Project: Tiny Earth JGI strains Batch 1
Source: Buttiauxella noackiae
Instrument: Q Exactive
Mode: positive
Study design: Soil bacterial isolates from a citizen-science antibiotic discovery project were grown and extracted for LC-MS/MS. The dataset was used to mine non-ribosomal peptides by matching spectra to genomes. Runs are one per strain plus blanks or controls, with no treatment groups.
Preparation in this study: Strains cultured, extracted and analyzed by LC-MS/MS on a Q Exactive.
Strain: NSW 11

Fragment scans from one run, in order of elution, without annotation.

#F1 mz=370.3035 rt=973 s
intense: 57.0720 71.0878 85.1037 89.0622 91.0568 95.0185 121.0678 133.0891 151.0276 153.0433 167.0229 169.0386 177.1162 185.0339 237.1389 303.2233 321.2329 332.3381. moderate: 77.0077 87.0466 93.0392 165.0948.

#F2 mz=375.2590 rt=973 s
intense: 57.0720 71.0879 73.0491 85.1037 89.0623 91.0568 91.0599 95.0186 121.0678 133.0891 151.0277 153.0433 167.0229 169.0386 185.0340 237.1389. moderate: 77.0077 87.0466 93.0393 165.0948 177.1163 332.3378.

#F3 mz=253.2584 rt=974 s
intense: 57.0719 69.0721 71.0878 81.0722 83.0879 85.1036 89.0622 95.0881 97.1037 109.1039 111.1195 123.1197 133.0889 151.0275 167.0227 183.1056 185.0337 219.1278 223.0684 227.1326 228.2370 237.1387.

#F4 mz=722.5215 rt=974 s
intense: 57.0720 71.0879 87.0466 89.0623 133.0892. moderate: 64.9797 73.0672 85.1037 105.0727 117.0940 121.0679 131.0735 147.0839 165.0949 177.1164 247.2112 291.2384. faint: 73.0308 90.0657 175.1007 185.0340 343.1390.

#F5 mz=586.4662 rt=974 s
intense: 57.0720 71.0879 85.1037 87.0467 89.0623 133.0891 177.1163. moderate: 73.0308 73.0672 105.0727 121.0679 131.0735 147.0839 165.0949 175.1006 221.1434 247.2112 291.2383. faint: 90.0657 102.0703 117.0940 134.0925.

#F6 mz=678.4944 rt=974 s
intense: 57.0720 71.0879 87.0466 89.0623 133.0891. moderate: 73.0308 73.0671 85.1037 105.0727 121.0678 131.0734 147.0838 165.0949 177.1163 247.2112 291.2383. faint: 90.0657 117.0940 134.0924 149.0996 175.1006 221.1434.

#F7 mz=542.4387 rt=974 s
intense: 71.0878 85.1037 87.0466 89.0623 133.0891 177.1163. moderate: 57.0720 73.0307 73.0671 105.0726 121.0678 131.0734 147.0838 165.0948 175.1006 221.1433 247.2111 291.2382 485.1232. faint: 90.0656 102.0703 117.0939.

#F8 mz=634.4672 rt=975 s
intense: 71.0879 85.1037 87.0466 89.0623 133.0891. moderate: 57.0720 73.0307 73.0671 105.0726 121.0678 131.0734 147.0838 165.0948 175.1006 177.1163 247.2112 291.2383. faint: 80.0569 90.0657 102.0703 117.0940 221.1434.

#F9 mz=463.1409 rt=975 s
intense: 71.0878 73.0491 85.1037 87.0466 89.0622 91.0599 121.0678 133.0890 177.1162. moderate: 57.0720 131.0734 149.0483 165.0948 167.0593 221.1433 223.0686 225.0479 247.2111 291.2381 299.0683 359.0361 419.2857.

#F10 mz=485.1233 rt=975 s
intense: 71.0878 85.1037 87.0466 89.0622 133.0891 177.1162. moderate: 57.0720 73.0307 73.0491 91.0599 105.0726 121.0678 131.0734 165.0948 167.0593 175.1005 221.1433 247.2111 291.2381 359.0360 419.2855 485.1226.

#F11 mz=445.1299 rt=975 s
intense: 71.0878 85.1036 87.0465 89.0622 121.0677 133.0890 177.1161. moderate: 57.0719 73.0491 91.0598 102.0702 131.0733 147.0837 165.0947 167.0592 175.1005 221.1432 223.0685 247.2109 291.2380 359.0359 419.2855.

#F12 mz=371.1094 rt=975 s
intense: 57.0719 71.0877 73.0490 85.1035 87.0465 89.0621 121.0676 133.0889 165.0946 167.0227 169.0383 177.1160 185.0336 237.1385. moderate: 91.0567 91.0598 95.0184 151.0274 153.0430 291.2377 303.2229 321.2336.

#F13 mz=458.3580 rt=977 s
intense: 71.0878 85.1036 87.0465 89.0622 133.0889. moderate: 57.0719 80.0568 121.0677 131.0733 165.0947 175.1004 177.1161 247.2108 291.2377. faint: 73.0307 73.0671 90.0655 102.0702 134.0923 147.0836 209.1218 221.1431.

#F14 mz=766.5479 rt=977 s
intense: 71.0878 87.0466 89.0622 133.0890. moderate: 57.0720 85.1037 121.0677 131.0734 147.0838 165.0948 175.1005 177.1162 247.2110 291.2380. faint: 73.0671 90.0656 134.0923 149.0995 221.1433 292.2414 683.4498 727.4750.

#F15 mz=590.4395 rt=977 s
intense: 71.0877 85.1036 87.0465 89.0621 133.0889 177.1160. moderate: 57.0719 73.0306 121.0676 131.0732 147.0836 165.0946 175.1003 247.2108 291.2378. faint: 73.0670 80.0567 90.0655 134.0921 149.0993 209.1217 221.1430.

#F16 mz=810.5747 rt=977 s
intense: 71.0878 87.0466 89.0622 133.0891. moderate: 57.0720 85.1037 121.0678 131.0734 147.0838 165.0948 175.1005 177.1162 247.2111 291.2381 727.4753 771.5020. faint: 73.0671 90.0656 117.0939 134.0924 149.0995 221.1433.

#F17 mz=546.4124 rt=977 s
intense: 71.0877 85.1036 87.0465 89.0621 133.0889 177.1160. moderate: 57.0719 121.0676 131.0732 147.0836 165.0946 175.1003 247.2107 291.2378. faint: 73.0306 73.0670 80.0567 90.0655 102.0701 134.0921 209.1217 221.1430.

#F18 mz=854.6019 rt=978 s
intense: 71.0879 87.0466 89.0622 133.0891. moderate: 85.1037 121.0678 131.0734 147.0838 165.0948 175.1006 177.1162 247.2111 291.2382. faint: 73.0671 90.0656 117.0939 134.0924 149.0996 221.1433 292.2416 771.5026 815.5294.

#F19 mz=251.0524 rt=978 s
intense: 57.0719 69.0721 71.0877 81.0722 83.0879 85.1036 87.0465 89.0621 95.0880 97.1037 109.1038 121.0676 133.0889 151.0274 165.0946 167.0226 169.0384 177.1160 185.0337 219.1277 237.1385 251.0519.

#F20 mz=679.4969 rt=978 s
intense: 71.0878 85.1036 87.0465 89.0622 133.0889. moderate: 57.0719 121.0677 131.0733 147.0836 165.0947 175.1004 177.1161 247.2108 291.2379. faint: 73.0307 73.0670 90.0655 117.0938 134.0922 149.0994 221.1431 292.2411.

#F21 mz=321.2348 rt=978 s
intense: 57.0719 71.0877 85.1036 87.0465 89.0621 95.0184 121.0676 133.0889 151.0274 153.0431 165.0946 167.0227 169.0383 177.1160 185.0336 237.1386 291.2377 303.2229 321.2339. moderate: 77.0076 219.1276 221.1430.

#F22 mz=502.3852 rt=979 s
intense: 71.0877 85.1036 87.0465 89.0621 133.0888 177.1160 291.2377. moderate: 57.0719 121.0676 131.0732 147.0836 165.0946 175.1003 221.1430 247.2107. faint: 73.0306 90.0654 134.0921 149.0993 209.1217 292.2411 335.2647.

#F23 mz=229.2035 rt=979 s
intense: 57.0719 67.0564 69.0721 71.0878 81.0723 83.0879 85.1036 87.0465 89.0622 95.0185 95.0881 97.1038 109.1039 121.1041 123.1198 133.0890 135.1199 167.0228 177.1161 185.0338 219.1278. moderate: 111.1196.

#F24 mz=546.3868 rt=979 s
intense: 71.0878 85.1036 87.0465 89.0621 133.0889 177.1161. moderate: 57.0719 121.0677 131.0733 147.0836 165.0947 175.1004 247.2109 291.2379. faint: 73.0670 90.0655 134.0922 149.0994 209.1217 221.1431 292.2412 335.2650.

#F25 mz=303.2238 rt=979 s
intense: 57.0718 69.0720 71.0877 81.0722 83.0878 85.1035 87.0464 89.0621 95.0183 95.0880 97.1036 109.1038 133.0888 151.0273 153.0430 167.0226 169.0382 177.1159 185.0335 219.1275 237.1384 303.2227.

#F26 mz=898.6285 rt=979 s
intense: 71.0879 87.0466 89.0623 133.0891 291.2384. moderate: 85.1037 121.0679 131.0735 147.0839 149.0996 165.0949 175.1007 177.1163 247.2112 311.1333 343.1391 815.5300 816.5335 859.5571 860.5601. faint: 117.0940 292.2416.

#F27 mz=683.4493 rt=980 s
intense: 71.0878 85.1037 87.0466 89.0622 133.0891. moderate: 57.0720 121.0678 131.0734 147.0838 165.0948 175.1006 177.1162 247.2111 291.2381. faint: 90.0656 134.0924 149.0995 221.1432 292.2415 343.1387 639.4222 683.4484.

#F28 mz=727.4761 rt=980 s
intense: 71.0879 87.0466 89.0623 133.0891. moderate: 57.0720 85.1037 121.0678 131.0734 147.0838 165.0949 175.1006 177.1163 247.2112 291.2383 343.1389 683.4481. faint: 90.0656 134.0924 149.0996 185.0339 292.2415 727.4756.

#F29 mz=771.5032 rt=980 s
intense: 71.0879 87.0466 89.0623 133.0891. moderate: 57.0720 85.1037 121.0678 131.0734 147.0838 149.0996 165.0949 175.1006 177.1163 247.2112 291.2383 343.1390. faint: 73.0672 90.0656 134.0924 135.0836 292.2417 727.4760.

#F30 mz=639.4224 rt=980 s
intense: 71.0879 85.1037 87.0466 89.0623 133.0891 177.1164. moderate: 57.0720 73.0308 105.0727 121.0679 131.0735 147.0839 149.0995 165.0949 175.1007 247.2113 291.2383 343.1390 611.4655. faint: 311.1333 595.3980 639.4230.

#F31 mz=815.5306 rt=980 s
intense: 71.0879 87.0467 89.0623 133.0892. moderate: 57.0720 69.0471 85.1037 121.0679 131.0735 147.0840 149.0997 165.0950 175.1007 177.1164 247.2113 291.2385 311.1332 343.1391 771.5034. faint: 73.0672 611.4672 727.4771.

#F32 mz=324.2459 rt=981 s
intense: 57.0719 71.0878 73.0490 77.0076 81.0722 85.1036 89.0622 91.0567 91.0598 93.0391 95.0184 95.0881 133.0889 151.0275 153.0431 167.0227 169.0384 185.0337 237.1387 285.0155 303.2230 321.2334.

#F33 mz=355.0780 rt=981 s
intense: 57.0719 71.0878 73.0490 77.0076 89.0621 91.0568 91.0598 93.0391 95.0184 133.0889 151.0275 153.0431 167.0227 169.0384 185.0337 219.1277 237.1386 285.0155 303.2230 321.2336 332.3378 355.0770.

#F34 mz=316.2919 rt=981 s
intense: 57.0719 69.0721 71.0877 73.0490 81.0722 83.0879 85.1036 89.0622 91.0598 95.0184 95.0880 133.0889 151.0275 153.0431 167.0227 169.0384 185.0337 219.1278 235.1230 237.1387 285.0155 303.2230.

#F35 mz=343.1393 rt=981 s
intense: 57.0719 71.0878 73.0491 77.0076 89.0622 91.0568 91.0598 93.0392 95.0184 133.0889 151.0275 153.0432 167.0228 169.0384 185.0337 219.1277 235.1231 237.1387 285.0156 303.2230 321.2339 332.3379.

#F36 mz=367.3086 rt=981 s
intense: 57.0719 71.0878 73.0491 77.0076 85.1036 89.0622 91.0568 91.0598 93.0392 95.0185 133.0890 151.0275 153.0432 167.0228 169.0385 185.0338 237.1388 285.0157 303.2231 321.2339 332.3380 355.0771.

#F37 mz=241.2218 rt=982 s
intense: 57.0719 69.0721 71.0877 73.0490 81.0722 83.0879 85.1035 89.0621 91.0598 95.0184 95.0880 97.1037 109.1039 111.1195 135.1198 151.0274 167.0227 169.0384 185.0337 219.1277 235.1230 237.1386.

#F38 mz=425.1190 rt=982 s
intense: 57.0720 71.0879 73.0492 85.1037 87.0466 89.0623 91.0600 121.0678 133.0891 177.1163 229.0067 285.0160. moderate: 69.0470 131.0735 165.0949 213.0115 286.0159 291.2383 311.1333 343.1390 355.0778 379.3221.

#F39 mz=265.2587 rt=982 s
intense: 57.0719 69.0721 71.0877 73.0490 81.0722 83.0879 85.1035 89.0621 95.0184 95.0880 97.1037 109.1038 151.0274 167.0227 169.0384 185.0337 219.1277 235.1230 237.1386. moderate: 91.0598 133.0889 153.0431.

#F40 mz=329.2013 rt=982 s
intense: 57.0719 71.0878 73.0491 89.0622 91.0598 95.0184 133.0889 151.0275 153.0431 167.0227 169.0384 185.0337 219.1277 235.1230 237.1387 303.2231 321.2341. moderate: 77.0076 91.0568 93.0391 95.0881 322.2361.

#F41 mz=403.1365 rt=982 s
intense: 57.0720 71.0879 73.0491 85.1037 87.0466 89.0623 91.0600 93.0393 133.0891 177.1163 229.0067 285.0160 379.3222. moderate: 69.0470 121.0678 165.0949 283.2695 291.2383 311.1331 343.1390 355.0776 381.3384.

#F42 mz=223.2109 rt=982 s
intense: 57.0719 69.0721 71.0878 77.0077 81.0723 83.0880 85.1036 89.0622 95.0185 95.0881 97.1038 109.1040 111.1196 121.1041 123.1198 133.0890 135.1199 151.0276 167.0228 169.0385 185.0339 219.1279.

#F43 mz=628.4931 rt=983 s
intense: 57.0720 71.0879 87.0466 89.0623 133.0892. moderate: 69.0470 70.0674 73.0308 85.1037 86.0990 105.0727 121.0679 131.0735 147.0838 165.0949 177.1163 247.2112 291.2383 311.1333 343.1389 359.1785 611.4659.

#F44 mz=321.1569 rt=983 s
intense: 57.0719 71.0878 77.0076 89.0622 95.0184 133.0889 151.0275 153.0431 167.0227 169.0384 185.0337 219.1277 235.1230 237.1387 303.2230. moderate: 81.0722 85.1036 91.0567 93.0391 95.0881 238.1400 253.1338.

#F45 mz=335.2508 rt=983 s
intense: 77.0077 89.0622 95.0185 133.0890 151.0276 153.0433 167.0229 169.0386 185.0339 237.1389 296.3012 303.2232 321.2344 322.2365 332.3382. moderate: 57.0720 71.0878 91.0568 93.0392 219.1279 235.1232 253.1341.

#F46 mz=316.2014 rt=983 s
intense: 57.0719 71.0877 89.0621 95.0184 133.0889 151.0274 153.0431 167.0227 169.0383 185.0336 219.1277 235.1229 237.1386 296.3008 303.2229. moderate: 69.0721 77.0076 81.0722 85.1035 91.0567 93.0391 95.0880.

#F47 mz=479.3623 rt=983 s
intense: 71.0879 89.0623 133.0891 296.3014 297.3048. moderate: 57.0720 69.0470 73.0308 85.1037 87.0466 121.0678 165.0949 169.0387 171.0180 177.1163 185.0339 206.0505 229.0067 291.2383 311.1332 343.1389 479.3618.

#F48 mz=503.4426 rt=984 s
intense: 89.0623 133.0891 296.3013 297.3047. moderate: 57.0720 71.0879 85.1037 87.0466 121.0678 177.1163 291.2382 343.1388 479.3618. faint: 69.0470 73.0307 169.0386 171.0179 185.0339 206.0505 229.0067 311.1331 501.3442.

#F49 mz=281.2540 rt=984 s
intense: 57.0719 69.0721 71.0877 77.0076 81.0722 83.0879 85.1035 89.0621 95.0184 95.0880 97.1037 109.1038 133.0889 151.0274 153.0431 167.0227 169.0384 185.0337 219.1277 235.1230 237.1386. moderate: 93.0391.

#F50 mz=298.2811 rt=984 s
intense: 57.0719 71.0877 95.0184 95.0880 151.0274 153.0430 167.0226 169.0383 185.0336 237.1385 296.3007. moderate: 69.0721 77.0076 81.0722 83.0879 85.1035 89.0621 93.0391 97.1037 109.1038 133.0889 235.1229.

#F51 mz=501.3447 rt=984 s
intense: 296.3011 297.3046. moderate: 57.0720 71.0878 89.0622 133.0891 479.3616. faint: 73.0307 85.1037 87.0466 171.1419 177.1162 206.0504 229.0065 298.3077 501.3440.

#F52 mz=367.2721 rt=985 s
intense: 167.0228 169.0385 185.0338 237.1387 296.3009 297.3043. moderate: 57.0719 71.0878 77.0076 85.1036 89.0622 91.0568 93.0392 95.0185 109.0343 133.0890 151.0275 153.0432 219.1278 303.2231 321.2339 332.3378.

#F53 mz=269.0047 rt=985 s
intense: 57.0719 69.0720 71.0877 81.0722 83.0879 85.1035 89.0621 95.0184 95.0880 97.1037 109.1038 133.0889 151.0274 153.0430 167.0226 169.0383 185.0336 219.1277 232.0805 235.1229 237.1385 250.0914.

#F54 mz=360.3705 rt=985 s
intense: 57.0719 71.0878 89.0622 95.0185 133.0890 151.0275 153.0432 167.0228 169.0385 185.0338 237.1388 296.3009 321.2339. moderate: 77.0076 85.1036 91.0568 93.0392 219.1278 235.1231 297.3044 303.2231 332.3379.

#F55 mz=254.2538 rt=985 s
intense: 57.0719 69.0721 71.0878 81.0723 83.0879 85.1036 89.0622 95.0185 95.0881 97.1038 109.1039 123.1198 133.0889 151.0275 167.0228 169.0385 185.0338 219.1278 232.0807 235.1231 237.1387 250.0915.

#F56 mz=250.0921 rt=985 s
intense: 57.0719 69.0721 71.0878 81.0723 83.0879 85.1036 89.0622 95.0185 95.0881 97.1038 109.1039 123.1198 133.0890 151.0275 167.0228 169.0385 185.0338 219.1278 232.0807 235.1231 237.1388 250.0916.

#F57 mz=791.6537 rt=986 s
intense: 57.0720 71.0879 87.0467 89.0624 133.0892 177.1164 296.3015 343.1392 501.3451. moderate: 69.0471 73.0308 85.1038 105.0727 121.0679 131.0735 291.2386 297.3052 311.1334 316.2012 479.3624 611.4665 631.2828.

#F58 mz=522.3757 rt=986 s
intense: 57.0720 71.0879 85.1037 89.0623 133.0892 177.1164 296.3015. moderate: 69.0471 73.0308 87.0466 121.0679 133.1043 165.0950 167.0230 169.0387 171.0181 185.0340 229.0067 291.2385 297.3049 311.1333 343.1392.

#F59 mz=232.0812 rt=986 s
intense: 57.0719 69.0721 71.0878 77.0076 81.0722 83.0879 85.1036 89.0622 90.0575 95.0184 95.0881 97.1037 109.1039 111.1196 123.1197 133.0889 151.0275 167.0228 169.0384 185.0337 219.1278 232.0807.

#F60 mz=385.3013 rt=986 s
intense: 57.0720 71.0878 85.1036 89.0622 91.0568 93.0392 133.0891 151.0276 153.0432 167.0228 169.0385 177.1162 185.0339 229.0065 237.1389 296.3011 321.2344 332.3382. moderate: 109.0343 133.1042 303.2233 322.2367.

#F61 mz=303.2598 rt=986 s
intense: 57.0719 71.0877 85.1036 89.0622 95.0184 95.0880 133.0889 151.0275 153.0431 167.0227 169.0384 185.0337 237.1386. moderate: 69.0721 77.0076 81.0722 83.0879 93.0391 97.1037 109.1039 219.1277 235.1230.

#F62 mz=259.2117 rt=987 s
intense: 57.0719 69.0721 71.0878 81.0722 83.0879 85.1036 89.0622 95.0881 97.1037 109.1039 133.0889 151.0275 167.0227 169.0384 185.0337 219.1278 235.1230 237.1387. moderate: 93.0392 95.0184 153.0431 253.1338.

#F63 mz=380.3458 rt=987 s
intense: 57.0720 71.0878 77.0077 85.1037 89.0623 91.0569 93.0393 95.0185 109.0344 133.0891 151.0276 153.0433 167.0229 169.0386 177.1163 185.0339 219.1280 229.0066 237.1389 303.2234 321.2345 332.3383.
